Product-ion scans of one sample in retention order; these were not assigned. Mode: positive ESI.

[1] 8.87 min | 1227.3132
Product m/z | Relative
1227.307 | 999
1225.293 | 678
355.068 | 373
149.041 | 349
359.038 | 269
358.070 | 261
429.101 | 261
415.042 | 229
175.185 | 217
432.087 | 217
360.028 | 213
373.090 | 213
270.972 | 201
357.048 | 201
283.051 | 197
223.062 | 185
193.808 | 177
353.880 | 177

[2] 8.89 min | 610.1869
Product m/z | Relative
355.069 | 999
266.997 | 841
356.069 | 778
285.008 | 728
608.412 | 656
239.091 | 592
299.060 | 511
401.987 | 393
150.041 | 384
268.989 | 384
400.978 | 384
221.084 | 366
281.051 | 348
300.058 | 330
357.082 | 316
222.082 | 312
418.993 | 312
420.995 | 303

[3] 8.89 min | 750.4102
Product m/z | Relative
709.381 | 999
710.388 | 371
712.379 | 320
711.376 | 309
694.344 | 189
489.180 | 130
693.357 | 121
265.961 | 105
317.255 | 95
653.319 | 95
284.904 | 94
695.366 | 94
626.425 | 92
540.352 | 90
710.562 | 90
646.570 | 88
407.112 | 86
655.315 | 84

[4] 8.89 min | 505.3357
Product m/z | Relative
505.332 | 999
503.431 | 229
502.353 | 218
503.277 | 207
503.589 | 203
503.342 | 193
159.120 | 185
208.935 | 171
233.250 | 167
284.128 | 160
151.011 | 156
329.845 | 156
131.055 | 153
242.154 | 153
272.882 | 153
196.067 | 149
483.267 | 149
254.181 | 145

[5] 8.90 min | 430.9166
Product m/z | Relative
429.322 | 999
226.952 | 596
428.368 | 538
428.316 | 509
192.895 | 490
223.068 | 471
149.133 | 452
371.269 | 452
428.230 | 442
147.111 | 432
199.072 | 423
158.964 | 413
416.210 | 403
429.257 | 384
173.128 | 375
388.163 | 355
185.113 | 346
338.285 | 346

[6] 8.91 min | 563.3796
Product m/z | Relative
563.375 | 999
561.355 | 242
359.118 | 151
123.078 | 143
353.206 | 135
399.057 | 135
560.373 | 135
161.026 | 132
323.281 | 127
149.138 | 124
194.196 | 124
412.374 | 124
158.965 | 121
317.656 | 121
523.382 | 121
532.277 | 118
372.244 | 116
561.477 | 116

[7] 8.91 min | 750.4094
Product m/z | Relative
709.376 | 999
711.375 | 409
710.373 | 384
712.385 | 175
693.350 | 174
695.334 | 106
713.386 | 85
233.195 | 83
684.959 | 83
713.348 | 79
122.097 | 73
657.339 | 73
709.051 | 72
709.798 | 72
238.953 | 70
331.170 | 69
351.099 | 69
434.169 | 69

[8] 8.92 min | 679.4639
Product m/z | Relative
679.455 | 999
677.453 | 153
676.948 | 149
303.074 | 125
648.409 | 118
601.288 | 109
527.270 | 107
110.088 | 100
253.861 | 100
676.460 | 100
309.843 | 98
355.052 | 98
566.316 | 98
341.006 | 95
518.128 | 95
531.295 | 95
539.395 | 95
494.590 | 93

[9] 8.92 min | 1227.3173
Product m/z | Relative
1225.300 | 999
357.074 | 786
355.073 | 732
433.081 | 497
225.042 | 415
445.117 | 415
358.069 | 399
221.077 | 393
356.063 | 393
371.094 | 377
343.025 | 344
281.071 | 327
299.053 | 311
506.103 | 306
1156.827 | 306
239.089 | 284
898.250 | 284
151.045 | 278

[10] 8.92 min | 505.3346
Product m/z | Relative
505.331 | 999
503.357 | 341
467.342 | 337
365.889 | 275
238.142 | 206
435.335 | 197
503.422 | 197
179.158 | 193
503.328 | 189
184.880 | 185
228.129 | 177
145.969 | 173
465.274 | 173
186.897 | 169
272.130 | 160
462.262 | 160
486.273 | 160
502.380 | 160

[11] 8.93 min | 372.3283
Product m/z | Relative
372.324 | 999
357.295 | 579
356.292 | 355
356.212 | 150
221.111 | 142
226.144 | 136
100.010 | 125
307.323 | 123
343.274 | 120
248.097 | 115
302.240 | 115
304.156 | 112
342.276 | 110
186.092 | 107
223.000 | 107
296.160 | 107
134.090 | 104
231.163 | 104

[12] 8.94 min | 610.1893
Product m/z | Relative
285.014 | 999
418.982 | 777
266.993 | 631
299.059 | 618
267.998 | 569
222.082 | 465
608.646 | 458
203.179 | 437
239.093 | 423
268.994 | 423
149.047 | 416
148.041 | 402
400.981 | 389
270.971 | 381
353.318 | 381
607.885 | 375
193.200 | 368
227.033 | 361

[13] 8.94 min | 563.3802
Product m/z | Relative
563.374 | 999
561.401 | 286
561.501 | 168
148.129 | 152
355.901 | 152
194.094 | 140
536.474 | 138
343.153 | 129
547.134 | 126
369.206 | 123
287.139 | 121
560.385 | 121
296.228 | 118
446.014 | 118
560.595 | 118
123.118 | 115
158.962 | 115
471.275 | 115

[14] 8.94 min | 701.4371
Product m/z | Relative
589.298 | 999
701.430 | 935
645.366 | 886
644.368 | 693
646.367 | 553
184.889 | 521
439.199 | 478
355.083 | 473
158.963 | 419
226.954 | 328
591.318 | 301
629.357 | 295
677.438 | 295
538.319 | 290
699.463 | 279
585.262 | 263
691.445 | 263
149.045 | 258

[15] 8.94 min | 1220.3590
Product m/z | Relative
355.068 | 999
281.052 | 675
299.062 | 658
359.031 | 632
356.073 | 601
429.091 | 557
341.019 | 548
357.066 | 470
223.064 | 361
285.008 | 355
342.016 | 355
371.098 | 336
360.027 | 305
416.034 | 288
445.109 | 269
267.004 | 266
149.045 | 258
301.052 | 224

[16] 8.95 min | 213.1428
Product m/z | Relative
196.101 | 999
172.105 | 925
144.080 | 662
168.079 | 558
171.098 | 558
126.044 | 547
158.092 | 547
199.111 | 526
140.057 | 515
183.090 | 494
184.102 | 494
156.079 | 484
159.105 | 452
156.060 | 442
153.070 | 410
198.124 | 410
182.104 | 400
145.076 | 379

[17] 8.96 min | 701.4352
Product m/z | Relative
589.304 | 999
645.357 | 606
226.951 | 537
644.352 | 479
646.380 | 405
383.136 | 401
158.964 | 377
379.235 | 258
190.982 | 254
297.031 | 246
681.433 | 237
629.341 | 233
629.889 | 221
439.209 | 217
139.135 | 213
424.204 | 205
664.321 | 188
698.971 | 188

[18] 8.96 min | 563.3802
Product m/z | Relative
563.377 | 999
561.394 | 277
523.386 | 165
521.367 | 155
158.963 | 149
160.121 | 110
205.178 | 104
316.657 | 96
326.996 | 96
240.097 | 94
524.446 | 92
155.071 | 90
237.120 | 88
466.672 | 88
546.547 | 88
388.214 | 86
478.806 | 86
543.973 | 86

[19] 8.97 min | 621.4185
Product m/z | Relative
621.415 | 999
240.958 | 840
242.955 | 443
409.143 | 340
410.153 | 326
578.332 | 315
340.363 | 253
577.330 | 236
411.141 | 213
158.967 | 210
579.326 | 199
618.455 | 193
619.482 | 190
124.969 | 176
576.364 | 173
243.959 | 165
277.913 | 165
580.335 | 162

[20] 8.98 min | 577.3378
Product m/z | Relative
240.959 | 999
168.937 | 198
410.130 | 180
242.960 | 170
409.151 | 157
122.102 | 122
537.425 | 93
222.943 | 92
410.158 | 90
411.154 | 87
411.195 | 87
535.411 | 87
95.084 | 85
199.772 | 85
45.931 | 79
110.086 | 79
575.378 | 79
196.949 | 77

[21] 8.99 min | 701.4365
Product m/z | Relative
645.374 | 999
226.951 | 522
646.364 | 437
664.344 | 403
699.390 | 397
699.477 | 363
123.120 | 329
699.460 | 324
589.303 | 301
665.345 | 295
528.240 | 290
216.911 | 284
255.191 | 278
349.271 | 278
439.181 | 278
665.900 | 267
293.092 | 261
644.335 | 261

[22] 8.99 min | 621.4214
Product m/z | Relative
240.957 | 999
242.957 | 758
621.417 | 688
577.335 | 598
409.147 | 501
411.141 | 353
410.140 | 300
579.327 | 292
454.212 | 206
578.333 | 182
224.942 | 176
168.938 | 170
244.948 | 163
412.143 | 163
340.358 | 141
188.946 | 127
241.962 | 123
227.195 | 116

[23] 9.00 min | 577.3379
Product m/z | Relative
240.957 | 999
409.145 | 778
411.141 | 702
575.419 | 579
242.954 | 458
222.951 | 390
575.377 | 270
535.392 | 259
168.939 | 252
172.893 | 229
111.114 | 199
178.927 | 195
410.149 | 195
574.395 | 195
130.096 | 192
541.297 | 192
542.836 | 184
209.062 | 180

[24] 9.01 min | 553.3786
Product m/z | Relative
550.626 | 999
551.353 | 877
551.435 | 414
553.377 | 390
551.634 | 366
304.153 | 323
551.398 | 311
300.367 | 305
313.182 | 305
120.083 | 286
551.249 | 286
119.084 | 280
246.114 | 274
247.245 | 268
532.438 | 268
298.346 | 256
117.148 | 250
355.079 | 250

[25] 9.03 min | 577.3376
Product m/z | Relative
240.957 | 999
242.955 | 758
409.144 | 592
222.945 | 273
533.371 | 222
188.948 | 210
243.952 | 178
410.139 | 178
168.937 | 175
170.937 | 146
410.211 | 141
551.967 | 141
148.122 | 127
161.140 | 127
179.185 | 119
233.159 | 115
413.151 | 115
532.286 | 115

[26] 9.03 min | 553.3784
Product m/z | Relative
551.634 | 999
551.367 | 691
550.615 | 664
551.396 | 657
369.188 | 452
553.375 | 363
214.146 | 349
163.111 | 342
551.376 | 342
124.116 | 329
532.539 | 329
281.060 | 322
299.359 | 322
199.089 | 315
281.007 | 308
313.181 | 308
550.425 | 308
145.102 | 301

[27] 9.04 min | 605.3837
Product m/z | Relative
537.396 | 999
538.396 | 684
539.396 | 206
540.390 | 107
469.527 | 99
567.436 | 99
187.147 | 95
200.951 | 93
473.273 | 93
404.198 | 89
175.143 | 87
218.117 | 87
364.224 | 87
477.296 | 87
499.404 | 87
603.399 | 85
508.699 | 83
379.297 | 81

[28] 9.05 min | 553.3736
Product m/z | Relative
550.625 | 999
551.623 | 591
551.413 | 457
298.325 | 412
551.367 | 408
313.181 | 348
169.111 | 283
135.105 | 268
227.198 | 263
260.940 | 263
551.451 | 259
425.200 | 249
311.222 | 234
415.310 | 224
277.167 | 219
357.347 | 199
159.014 | 194
545.877 | 194

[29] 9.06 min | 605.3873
Product m/z | Relative
537.395 | 999
538.400 | 981
539.390 | 218
563.424 | 171
405.135 | 132
544.450 | 112
275.037 | 107
161.109 | 102
586.499 | 102
391.468 | 100
537.503 | 100
522.956 | 98
537.465 | 96
116.140 | 93
565.439 | 93
603.411 | 93
158.200 | 91
191.119 | 91

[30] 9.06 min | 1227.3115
Product m/z | Relative
1227.298 | 999
1225.284 | 695
1225.340 | 586
371.102 | 573
537.380 | 443
356.067 | 408
577.327 | 334
299.063 | 330
343.017 | 326
357.065 | 326
432.089 | 326
578.348 | 321
373.107 | 313
298.096 | 300
285.009 | 291
355.067 | 265
167.057 | 252
281.050 | 252

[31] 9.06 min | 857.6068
Product m/z | Relative
755.494 | 999
756.505 | 761
757.501 | 362
537.384 | 255
857.603 | 241
342.217 | 235
836.266 | 194
727.504 | 191
129.987 | 181
205.084 | 181
401.215 | 168
523.420 | 161
345.916 | 151
538.388 | 151
703.487 | 151
753.208 | 148
186.122 | 144
613.640 | 141

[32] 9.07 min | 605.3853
Product m/z | Relative
537.395 | 999
538.396 | 322
539.403 | 194
539.377 | 120
119.058 | 70
385.224 | 69
377.930 | 68
189.171 | 67
519.485 | 60
370.358 | 56
514.200 | 56
563.427 | 56
473.330 | 54
560.176 | 54
404.915 | 52
292.142 | 51
370.216 | 51
571.334 | 51

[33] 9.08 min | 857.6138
Product m/z | Relative
755.495 | 999
756.508 | 623
758.514 | 369
727.497 | 353
853.604 | 292
857.612 | 273
757.521 | 247
757.480 | 232
815.560 | 209
576.489 | 205
316.129 | 201
363.268 | 201
157.105 | 194
278.916 | 186
700.466 | 182
285.012 | 171
813.564 | 171
158.962 | 167

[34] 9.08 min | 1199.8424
Product m/z | Relative
537.393 | 999
538.396 | 214
685.427 | 119
539.391 | 72
687.443 | 39
686.428 | 35
540.397 | 29
899.576 | 28
664.463 | 27
620.297 | 26
410.425 | 24
219.182 | 24
504.386 | 22
420.820 | 21
687.056 | 21
1197.754 | 20

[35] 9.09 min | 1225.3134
Product m/z | Relative
355.071 | 999
356.065 | 964
359.027 | 879
577.332 | 641
341.015 | 547
267.993 | 530
221.086 | 487
579.336 | 482
286.006 | 469
299.062 | 469
429.090 | 422
281.053 | 400
268.993 | 379
373.090 | 362
360.021 | 357
301.058 | 353
285.005 | 349
207.030 | 336

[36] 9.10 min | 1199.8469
Product m/z | Relative
537.393 | 999
538.391 | 358
685.433 | 224
539.393 | 111
686.433 | 111
540.399 | 27
537.521 | 26
687.438 | 25
416.158 | 24
664.465 | 23
688.507 | 23
325.734 | 21
536.294 | 20

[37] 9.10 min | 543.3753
Product m/z | Relative
540.397 | 999
541.398 | 695
329.109 | 608
230.990 | 438
541.448 | 412
232.993 | 340
231.154 | 335
146.947 | 314
166.949 | 314
162.937 | 293
317.220 | 293
219.004 | 273
259.028 | 273
216.996 | 268
252.964 | 263
287.082 | 263
331.087 | 263
180.942 | 258

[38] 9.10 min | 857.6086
Product m/z | Relative
755.502 | 999
756.514 | 468
243.135 | 428
757.511 | 223
701.462 | 203
727.525 | 166
812.563 | 160
763.612 | 134
152.136 | 128
244.143 | 128
759.509 | 128
341.022 | 126
728.517 | 126
754.486 | 126
855.543 | 126
757.562 | 123
815.565 | 120
448.852 | 117

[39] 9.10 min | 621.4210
Product m/z | Relative
240.959 | 999
242.957 | 547
578.335 | 401
579.329 | 315
621.414 | 309
577.335 | 306
409.144 | 297
411.146 | 227
164.931 | 182
412.142 | 181
537.396 | 175
170.935 | 169
222.945 | 141
580.330 | 138
186.940 | 127
619.389 | 109
241.959 | 87
188.944 | 83

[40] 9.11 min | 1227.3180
Product m/z | Relative
1225.305 | 999
1227.307 | 951
577.324 | 733
579.328 | 419
357.074 | 310
360.026 | 305
1225.444 | 301
409.134 | 292
329.293 | 288
711.382 | 266
299.059 | 253
358.068 | 236
503.090 | 236
363.059 | 231
266.996 | 227
282.055 | 227
355.074 | 222
301.057 | 218

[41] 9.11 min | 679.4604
Product m/z | Relative
679.463 | 999
495.266 | 313
537.393 | 313
549.327 | 266
439.223 | 257
167.065 | 252
423.753 | 252
468.157 | 247
511.265 | 238
161.130 | 224
494.272 | 210
455.182 | 201
538.401 | 201
538.441 | 201
159.117 | 191
537.484 | 191
225.041 | 182
496.270 | 182

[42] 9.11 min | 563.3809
Product m/z | Relative
563.374 | 999
561.392 | 279
499.454 | 243
135.117 | 223
331.225 | 223
401.239 | 219
492.146 | 199
504.703 | 187
505.316 | 187
561.437 | 183
120.094 | 175
308.685 | 171
459.370 | 171
227.009 | 155
415.270 | 151
129.074 | 143
148.061 | 143
155.064 | 143

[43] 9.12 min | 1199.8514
Product m/z | Relative
537.393 | 999
538.397 | 291
685.428 | 112
539.387 | 74
686.438 | 61
540.396 | 31
681.464 | 26
663.459 | 21
687.428 | 20

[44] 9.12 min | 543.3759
Product m/z | Relative
540.391 | 999
216.985 | 990
162.936 | 841
218.984 | 710
541.437 | 657
230.993 | 596
220.972 | 570
329.111 | 552
541.397 | 552
134.944 | 526
180.943 | 526
234.962 | 526
301.074 | 526
148.988 | 508
160.922 | 491
182.936 | 482
110.103 | 464
238.953 | 464

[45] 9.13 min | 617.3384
Product m/z | Relative
240.958 | 999
242.958 | 481
409.149 | 456
577.337 | 383
579.325 | 200
578.333 | 182
168.937 | 177
411.147 | 125
164.929 | 120
219.003 | 112
186.950 | 111
218.980 | 106
222.946 | 102
329.101 | 102
182.936 | 101
233.009 | 92
235.016 | 92
241.964 | 91

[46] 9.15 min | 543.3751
Product m/z | Relative
540.387 | 999
162.936 | 749
180.943 | 685
216.981 | 639
247.028 | 569
331.109 | 558
541.437 | 482
194.927 | 447
329.101 | 418
405.131 | 418
509.155 | 412
541.404 | 412
204.981 | 407
541.414 | 401
223.985 | 395
105.072 | 378
166.928 | 378
234.005 | 372

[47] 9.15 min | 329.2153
Product m/z | Relative
162.933 | 999
180.947 | 983
182.938 | 854
216.985 | 807
134.939 | 745
136.934 | 662
202.967 | 616
116.932 | 559
218.986 | 543
144.933 | 409
210.973 | 399
172.992 | 393
220.982 | 373
182.958 | 347
222.995 | 331
190.967 | 310
151.009 | 300
112.989 | 290

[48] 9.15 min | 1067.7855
Product m/z | Relative
553.374 | 999
554.379 | 888
537.393 | 564
313.181 | 349
538.406 | 220
552.369 | 215
551.412 | 190
555.358 | 175
115.027 | 154
97.101 | 152
556.372 | 147
551.399 | 144
544.365 | 142
139.149 | 137
161.029 | 134
111.118 | 131
509.678 | 131
543.358 | 131

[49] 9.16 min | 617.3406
Product m/z | Relative
240.958 | 999
577.336 | 809
242.954 | 690
162.935 | 503
578.333 | 466
409.145 | 452
168.937 | 421
579.328 | 418
180.942 | 374
182.939 | 357
164.927 | 347
179.037 | 309
216.983 | 302
169.944 | 289
208.974 | 269
146.949 | 262
411.150 | 258
580.348 | 248

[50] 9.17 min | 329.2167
Product m/z | Relative
180.946 | 999
162.933 | 853
134.940 | 682
146.939 | 629
222.989 | 516
204.982 | 503
164.930 | 495
144.938 | 418
136.938 | 378
108.927 | 361
132.992 | 353
116.931 | 337
140.984 | 337
208.977 | 313
183.024 | 309
118.926 | 305
234.955 | 296
240.268 | 296

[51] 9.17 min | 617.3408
Product m/z | Relative
240.957 | 999
242.958 | 411
577.332 | 389
162.932 | 330
216.985 | 326
168.937 | 302
219.002 | 294
329.107 | 282
409.144 | 251
331.123 | 223
231.001 | 219
180.948 | 203
241.964 | 197
578.333 | 188
160.918 | 186
169.943 | 184
178.932 | 180
222.994 | 180

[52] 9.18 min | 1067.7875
Product m/z | Relative
553.375 | 999
313.177 | 338
537.394 | 243
554.385 | 210
314.183 | 144
551.406 | 130
538.398 | 105
553.507 | 104
143.019 | 92
329.219 | 87
315.177 | 79
539.398 | 78
552.409 | 77
504.184 | 76
515.412 | 69
513.356 | 66
105.003 | 64
497.073 | 63

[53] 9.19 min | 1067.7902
Product m/z | Relative
553.380 | 999
554.388 | 705
313.180 | 543
537.401 | 253
555.367 | 215
314.183 | 163
551.872 | 144
551.372 | 132
143.019 | 127
538.408 | 124
211.244 | 112
552.871 | 107
551.394 | 102
263.195 | 96
556.377 | 88
387.086 | 83
542.372 | 82
115.018 | 75

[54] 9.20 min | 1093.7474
Product m/z | Relative
577.332 | 999
579.333 | 571
578.335 | 373
409.147 | 290
240.959 | 241
411.141 | 155
580.332 | 147
581.331 | 77
410.149 | 75
537.398 | 75
242.958 | 74
241.961 | 57
412.136 | 56
412.163 | 50
581.345 | 46
413.150 | 41
116.930 | 40
94.997 | 39

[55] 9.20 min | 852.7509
Product m/z | Relative
143.014 | 999
161.023 | 299
161.027 | 214
303.199 | 199
808.008 | 199
112.125 | 184
115.023 | 184
283.264 | 181
230.925 | 177
158.097 | 173
351.215 | 173
162.035 | 170
441.173 | 170
282.049 | 162
537.395 | 162
144.017 | 159
727.497 | 159
72.030 | 155

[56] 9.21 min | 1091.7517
Product m/z | Relative
577.332 | 999
579.331 | 477
578.335 | 402
409.147 | 351
580.332 | 205
240.959 | 186
411.146 | 146
581.324 | 92
410.145 | 82
241.966 | 56
538.402 | 56
242.956 | 55
537.395 | 51
222.953 | 46
288.815 | 42
336.158 | 41
161.024 | 40
222.923 | 40

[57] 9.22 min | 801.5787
Product m/z | Relative
543.877 | 999
459.273 | 888
544.364 | 830
749.358 | 812
751.350 | 707
543.367 | 666
403.139 | 590
375.186 | 497
544.853 | 497
681.340 | 491
750.377 | 444
233.012 | 427
677.321 | 421
543.420 | 409
511.134 | 403
579.326 | 391
678.327 | 391
234.960 | 386

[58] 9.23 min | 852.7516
Product m/z | Relative
143.016 | 999
537.377 | 464
161.030 | 443
339.348 | 382
537.410 | 347
808.012 | 336
755.481 | 331
338.344 | 321
257.729 | 306
492.720 | 301
393.937 | 296
809.028 | 270
115.021 | 265
188.132 | 255
144.022 | 250
72.079 | 240
789.088 | 240
341.264 | 229

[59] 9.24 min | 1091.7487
Product m/z | Relative
577.332 | 999
579.333 | 595
578.333 | 364
409.147 | 258
240.958 | 222
580.338 | 153
411.142 | 134
410.147 | 132
581.323 | 125
537.393 | 103
242.955 | 81
538.396 | 50
198.949 | 48
409.003 | 48
446.700 | 48
240.161 | 47
329.199 | 46
274.170 | 45

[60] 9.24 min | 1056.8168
Product m/z | Relative
537.394 | 999
538.397 | 969
539.396 | 539
540.395 | 155
541.398 | 41
543.372 | 28

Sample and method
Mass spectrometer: maXis
Sample: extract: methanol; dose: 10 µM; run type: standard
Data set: NIH Pharmacologically Active Library
Repository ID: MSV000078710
